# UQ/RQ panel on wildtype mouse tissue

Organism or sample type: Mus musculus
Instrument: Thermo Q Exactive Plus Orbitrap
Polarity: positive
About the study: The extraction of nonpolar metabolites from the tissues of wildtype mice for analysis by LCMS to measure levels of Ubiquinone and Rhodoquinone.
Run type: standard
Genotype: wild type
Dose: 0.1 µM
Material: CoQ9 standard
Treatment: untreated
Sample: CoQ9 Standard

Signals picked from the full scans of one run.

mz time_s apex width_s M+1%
829.6 263 1.9e4 29 -
738.6 263 1.8e4 7 -
899.7 263 1.6e4 15 -
606.5 263 1.3e4 7 -
824.6 263 3.7e4 13 60
852.7 263 2.8e4 4 -
643.5 263 2.6e4 12 -
629.5 263 2.5e4 4 -
774.6 263 2.1e4 9 -
609.5 263 1.1e4 5 -
637.5 263 1.1e4 17 -
612.2 263 1.0e4 3 -
818.6 263 1.0e4 15 -
658.5 264 3.0e4 20 -
656.2 264 2.4e4 3 -
724.6 264 1.7e4 13 34
611.6 264 1.3e4 9 -
754.6 264 1.3e4 19 -
633.6 264 1.3e4 13 -
874.7 264 1.3e4 17 -
768.6 264 1.3e4 4 -
651.6 264 9.8e3 3 -
993.7 264 8.3e3 7 -
732.6 264 4.2e4 27 61
894.2 264 3.2e4 6 -
755.6 264 2.5e4 18 -
837.1 264 2.1e4 7 -
613.6 264 1.9e4 7 -
792.7 264 1.5e4 7 -
652.5 264 1.5e4 4 -
624.5 264 1.2e4 3 -
739.6 264 1.0e4 5 -
808.6 265 3.6e4 7 -
815.6 265 2.9e4 15 -
722.6 265 2.3e4 22 46
608.6 265 2.3e4 3 -
757.6 265 2.2e4 3 -
636.6 265 2.1e4 12 -
853.7 265 2.1e4 11 -
872.7 265 1.5e4 10 -
